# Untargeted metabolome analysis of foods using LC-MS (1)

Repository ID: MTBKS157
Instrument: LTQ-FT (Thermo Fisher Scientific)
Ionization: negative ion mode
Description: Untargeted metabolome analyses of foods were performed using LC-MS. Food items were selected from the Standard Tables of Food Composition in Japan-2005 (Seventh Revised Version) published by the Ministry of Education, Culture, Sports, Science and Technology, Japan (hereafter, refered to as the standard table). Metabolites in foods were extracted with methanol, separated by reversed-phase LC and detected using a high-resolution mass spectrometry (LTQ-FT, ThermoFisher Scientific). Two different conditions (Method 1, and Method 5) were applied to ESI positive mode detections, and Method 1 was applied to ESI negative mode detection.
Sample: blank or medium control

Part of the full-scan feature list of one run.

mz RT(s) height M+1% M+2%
394.606 949 8.3e2 - -
789.203 951 1.1e3 - -
613.836 954 1.6e3 - -
424.966 954 8.7e2 - -
690.536 961 1.5e3 - -
613.813 961 1.5e3 - -
789.177 961 1.1e3 - -
552.429 961 9.4e2 - -
1381.086 964 8.3e2 - -
690.555 966 1.6e3 - -
394.614 966 8.6e2 - -
394.609 971 8.2e2 - -
613.826 973 1.5e3 - -
690.551 973 1.5e3 - -
552.442 973 1.0e3 - -
424.960 973 7.4e2 - -
1381.066 976 8.3e2 - -
613.848 978 7.4e2 - -
424.951 981 9.0e2 - -
394.599 983 9.0e2 - -
613.818 986 1.6e3 - -
690.545 986 1.6e3 - -
552.436 986 1.0e3 - -
424.954 986 7.9e2 - -
690.504 989 1.3e3 - -
613.782 989 1.1e3 - -
690.519 989 7.3e2 - -
789.189 994 1.2e3 - -
789.219 1003 7.9e2 - -
690.521 1008 7.3e2 - -
690.530 1014 1.5e3 - -
613.806 1014 1.3e3 - -
552.424 1014 8.0e2 - -
613.833 1019 1.5e3 - -
1381.079 1034 8.2e2 - -
552.438 1037 1.0e3 - -
789.196 1039 1.1e3 - -
1381.056 1039 7.6e2 - -
613.827 1042 1.6e3 - -
552.448 1042 1.1e3 - -
394.606 1042 8.6e2 - -
789.225 1052 9.7e2 - -
613.846 1057 1.2e3 - -
394.609 1062 8.0e2 - -
424.965 1065 8.3e2 - -
613.811 1067 8.8e2 - -
690.526 1067 8.1e2 - -
552.445 1082 1.0e3 - -
424.960 1082 8.9e2 - -
394.605 1085 8.7e2 - -
690.563 1087 1.7e3 - -
552.460 1090 9.6e2 - -
394.616 1090 8.2e2 - -
690.537 1098 1.4e3 - -
613.812 1098 1.2e3 - -
552.449 1108 1.0e3 - -
613.840 1111 1.6e3 - -
789.214 1111 1.3e3 - -
552.458 1111 1.0e3 - -
394.610 1111 9.8e2 - -
424.970 1111 9.7e2 - -
1381.095 1111 8.6e2 - -
690.573 1113 1.6e3 - -
613.863 1113 7.4e2 - -
424.973 1116 7.4e2 - -
613.832 1123 1.3e3 - -
424.957 1129 9.3e2 - -
690.538 1134 1.5e3 - -
613.810 1134 1.5e3 - -
552.433 1134 9.3e2 - -
690.520 1136 1.2e3 - -
613.800 1136 1.2e3 - -
552.422 1136 7.3e2 - -
613.790 1141 7.5e2 - -
552.446 1144 1.0e3 - -
424.948 1149 7.5e2 - -
394.601 1154 8.4e2 - -
613.816 1159 1.5e3 - -
424.954 1159 8.1e2 - -
552.439 1162 1.0e3 - -
1381.052 1162 8.7e2 - -
394.606 1164 9.2e2 - -
424.961 1164 9.2e2 - -
789.185 1171 1.1e3 - -
552.430 1171 9.1e2 - -
613.808 1174 1.4e3 - -
690.532 1174 1.4e3 - -
690.561 1176 1.3e3 - -
613.835 1176 1.3e3 - -
552.450 1176 8.1e2 - -
613.845 1187 1.5e3 - -
789.217 1187 1.1e3 - -
552.457 1187 9.5e2 - -
690.528 1199 1.4e3 - -
613.803 1199 1.3e3 - -
789.170 1199 1.1e3 - -
1381.011 1199 7.8e2 - -
460.373 1214 7.5e2 - -
613.827 1217 1.7e3 - -
552.447 1217 1.1e3 - -
394.606 1217 8.8e2 - -
424.960 1217 8.8e2 - -
789.192 1220 1.1e3 - -
424.954 1220 9.7e2 - -
1381.059 1220 8.9e2 - -
394.598 1222 8.0e2 - -
690.522 1231 1.4e3 - -
613.803 1231 1.3e3 - -
424.963 1233 7.8e2 - -
613.850 1245 1.6e3 - -
789.233 1245 1.0e3 - -
690.579 1247 1.6e3 - -
613.826 1255 1.6e3 - -
552.443 1255 1.0e3 - -
424.959 1255 8.8e2 - -
394.605 1255 8.0e2 - -
789.219 1257 1.1e3 - -
424.946 1267 8.7e2 - -
394.597 1270 8.4e2 - -
613.810 1272 1.6e3 - -
552.429 1274 1.0e3 - -
789.196 1285 1.1e3 - -
613.840 1287 1.6e3 - -
552.457 1287 9.9e2 - -
613.830 1289 1.2e3 - -
394.613 1289 9.0e2 - -
690.556 1292 1.3e3 - -
789.192 1296 9.6e2 - -
552.440 1296 8.4e2 - -
613.813 1299 1.6e3 - -
394.595 1299 8.1e2 - -
516.976 1301 1.0e3 - -
613.805 1303 1.4e3 - -
424.947 1303 8.0e2 - -
613.792 1311 1.5e3 - -
690.515 1311 1.4e3 - -
552.447 1319 9.3e2 - -
690.554 1321 1.5e3 - -
394.606 1321 7.5e2 - -
690.545 1329 1.6e3 - -
613.825 1329 1.6e3 - -
424.959 1329 9.5e2 - -
552.436 1331 1.1e3 - -
424.946 1339 7.1e2 - -
690.534 1341 1.5e3 - -
789.182 1341 1.1e3 - -
613.808 1344 1.4e3 - -
1381.036 1344 7.6e2 - -
394.598 1347 7.7e2 - -
613.856 1352 7.2e2 - -
789.202 1357 1.2e3 - -
424.962 1357 8.1e2 - -
552.445 1360 1.1e3 - -
613.831 1365 1.6e3 - -
1381.077 1373 8.0e2 - -
789.218 1376 1.1e3 - -
552.452 1376 1.0e3 - -
394.613 1376 9.0e2 - -
613.843 1379 1.4e3 - -
552.460 1379 9.8e2 - -
424.973 1379 8.0e2 - -
394.596 1391 7.8e2 - -
424.949 1394 7.5e2 - -
613.798 1396 7.7e2 - -
690.523 1396 7.4e2 - -
394.599 1399 8.0e2 - -
690.539 1401 1.6e3 - -
789.184 1401 1.1e3 - -
1381.041 1401 8.0e2 - -
394.602 1407 8.3e2 - -
690.581 1411 1.6e3 - -
613.853 1411 1.4e3 - -
613.813 1414 1.5e3 - -
424.964 1421 7.2e2 - -
690.535 1426 1.4e3 - -
613.811 1426 1.2e3 - -
424.960 1431 9.1e2 - -
394.605 1431 7.4e2 - -
789.208 1434 1.1e3 - -
1381.086 1434 7.7e2 - -
613.834 1436 1.4e3 - -
552.451 1436 9.2e2 - -
690.563 1439 1.4e3 - -
394.610 1439 8.1e2 - -
424.966 1439 8.1e2 - -
690.544 1446 1.0e3 - -
690.554 1449 1.3e3 - -
789.242 1452 7.2e2 - -
613.863 1457 8.9e2 - -
789.226 1459 1.2e3 - -
394.617 1459 9.1e2 - -
424.975 1461 9.3e2 - -
1381.122 1461 8.7e2 - -
613.847 1467 1.6e3 - -
394.620 1467 8.5e2 - -
690.585 1473 1.6e3 - -
552.475 1473 9.7e2 - -
394.627 1473 7.6e2 - -
690.568 1479 1.4e3 - -
552.444 1481 8.7e2 - -
613.837 1484 1.4e3 - -
789.211 1484 1.1e3 - -
552.457 1484 1.0e3 - -
789.197 1497 1.2e3 - -
552.445 1497 1.2e3 - -
424.959 1497 9.3e2 - -
394.606 1497 8.8e2 - -
460.374 1497 7.3e2 - -
690.531 1500 1.1e3 - -
613.805 1500 1.1e3 - -
613.815 1500 9.8e2 - -
424.951 1500 7.4e2 - -
394.597 1500 7.2e2 - -
613.841 1506 1.2e3 - -
552.460 1506 8.5e2 - -
424.964 1511 8.0e2 - -
613.798 1513 1.2e3 - -
613.870 1521 1.2e3 - -
424.986 1521 7.1e2 - -
690.595 1524 1.5e3 - -
613.860 1524 1.5e3 - -
394.631 1524 8.4e2 - -
424.980 1526 8.2e2 - -
613.851 1529 1.5e3 - -
690.581 1529 1.5e3 - -
789.234 1529 1.1e3 - -
552.467 1529 9.5e2 - -
394.606 1536 8.5e2 - -
613.813 1541 9.9e2 - -
613.838 1546 1.5e3 - -
424.960 1546 9.1e2 - -
424.969 1546 7.2e2 - -
613.851 1556 1.6e3 - -
552.465 1556 1.0e3 - -
552.445 1566 1.1e3 - -
424.960 1566 8.1e2 - -
394.618 1568 8.9e2 - -
690.559 1581 1.6e3 - -
613.833 1581 1.6e3 - -
552.453 1581 1.2e3 - -
394.611 1581 8.7e2 - -
1381.077 1581 8.1e2 - -
613.809 1588 7.4e2 - -
424.967 1590 8.0e2 - -
789.212 1593 1.2e3 - -
552.445 1600 9.4e2 - -
789.197 1602 1.1e3 - -
424.955 1602 7.8e2 - -
394.599 1602 7.3e2 - -
789.226 1607 8.8e2 - -
1381.121 1607 7.5e2 - -
613.846 1610 9.5e2 - -
613.866 1610 8.5e2 - -
789.240 1610 8.0e2 - -
690.580 1613 1.2e3 - -
613.856 1613 1.1e3 - -
613.828 1618 1.5e3 - -
552.451 1618 9.1e2 - -
613.818 1623 1.5e3 - -
424.954 1623 7.2e2 - -
394.601 1625 7.7e2 - -
690.549 1630 1.6e3 - -
394.605 1630 8.5e2 - -
690.523 1633 1.5e3 - -
552.422 1633 9.6e2 - -
690.508 1640 1.6e3 - -
613.788 1640 1.5e3 - -
789.152 1640 1.1e3 - -
552.409 1640 1.0e3 - -
424.934 1640 8.8e2 - -
394.581 1640 7.6e2 - -
613.804 1645 1.5e3 - -
789.177 1645 1.2e3 - -
690.536 1658 1.6e3 - -
552.417 1658 7.6e2 - -
613.827 1666 1.2e3 - -
690.548 1669 1.6e3 - -
552.442 1669 9.7e2 - -
394.603 1669 9.3e2 - -
424.957 1669 8.3e2 - -
789.166 1671 9.3e2 - -
424.944 1671 8.7e2 - -
552.426 1679 1.1e3 - -
424.949 1679 8.9e2 - -
789.174 1681 1.2e3 - -
394.595 1681 8.0e2 - -
690.516 1686 1.4e3 - -
613.833 1694 1.4e3 - -
424.960 1694 7.8e2 - -
690.570 1696 1.3e3 - -
789.220 1696 9.5e2 - -
690.529 1703 1.6e3 - -
394.593 1703 8.5e2 - -
613.818 1708 1.6e3 - -
789.193 1708 1.2e3 - -
394.603 1708 8.3e2 - -
460.372 1710 7.1e2 - -
690.570 1715 1.6e3 - -
613.841 1715 1.5e3 - -
789.218 1715 1.1e3 - -
552.458 1715 9.5e2 - -
394.614 1715 8.5e2 - -
424.969 1715 8.2e2 - -
613.820 1723 1.6e3 - -
552.438 1723 1.0e3 - -
690.567 1730 1.4e3 - -
613.840 1730 1.4e3 - -
789.216 1730 1.2e3 - -
552.456 1730 8.7e2 - -
1381.100 1730 7.8e2 - -
1381.048 1736 8.6e2 - -
690.512 1738 1.6e3 - -
552.414 1738 9.8e2 - -
552.448 1743 1.1e3 - -
613.818 1751 1.6e3 - -
789.190 1751 1.1e3 - -
424.952 1751 8.7e2 - -
690.553 1758 1.6e3 - -
552.442 1758 1.0e3 - -
394.607 1758 9.1e2 - -
424.956 1768 7.4e2 - -
690.526 1778 1.3e3 - -
516.976 1778 1.0e3 - -
789.163 1780 9.1e2 - -
613.821 1787 1.2e3 - -
789.200 1787 9.8e2 - -
552.447 1796 9.3e2 - -
1381.086 1800 8.1e2 - -
690.575 1802 1.6e3 - -
613.847 1802 1.6e3 - -
789.225 1802 1.2e3 - -
552.462 1802 1.0e3 - -
394.616 1802 8.6e2 - -
424.973 1802 8.5e2 - -
424.965 1810 8.6e2 - -
613.834 1812 1.6e3 - -
789.212 1812 1.2e3 - -
394.611 1812 8.7e2 - -
690.562 1815 1.6e3 - -
552.453 1815 1.1e3 - -
424.954 1822 8.4e2 - -
920.718 1822 7.8e2 - -
394.600 1822 7.7e2 - -
690.534 1824 1.3e3 - -
613.810 1824 1.2e3 - -
789.177 1824 1.1e3 - -
613.818 1830 1.6e3 - -
552.438 1830 1.1e3 - -
424.957 1830 7.4e2 - -
690.576 1835 1.5e3 - -
424.978 1835 7.1e2 - -
789.223 1839 1.1e3 - -
552.447 1842 1.0e3 - -
552.461 1844 1.0e3 - -
690.563 1849 1.5e3 - -
613.814 1852 7.4e2 - -
690.536 1852 7.2e2 - -
613.824 1854 1.6e3 - -
789.199 1854 1.1e3 - -
424.961 1854 8.8e2 - -
394.617 1859 7.2e2 - -
613.841 1862 1.3e3 - -
789.213 1867 1.1e3 - -
424.967 1867 7.8e2 - -
394.604 1870 8.5e2 - -
552.452 1872 9.7e2 - -
424.978 1882 7.7e2 - -
1381.121 1885 8.4e2 - -
613.827 1892 1.0e3 - -
394.632 1895 7.3e2 - -
690.577 1900 1.6e3 - -
613.849 1900 1.6e3 - -
789.229 1900 1.1e3 - -
552.464 1900 1.1e3 - -
424.973 1900 9.2e2 - -
394.617 1900 8.7e2 - -
789.204 1907 1.1e3 - -
1381.079 1907 8.4e2 - -
690.541 1909 9.2e2 - -
690.561 1912 1.6e3 - -
789.211 1912 1.1e3 - -
552.451 1912 1.0e3 - -
424.965 1912 8.5e2 - -
690.577 1919 1.4e3 - -
613.848 1919 1.3e3 - -
789.228 1919 9.6e2 - -
552.465 1919 8.0e2 - -
424.969 1925 7.5e2 - -
613.863 1927 1.5e3 - -
424.986 1927 8.5e2 - -
613.826 1932 1.4e3 - -
690.526 1937 9.0e2 - -
613.802 1937 8.3e2 - -
690.540 1939 1.6e3 - -
789.174 1939 1.1e3 - -
552.426 1939 1.1e3 - -
394.595 1939 8.7e2 - -
613.832 1946 1.4e3 - -
394.611 1946 8.1e2 - -
690.561 1952 1.5e3 - -
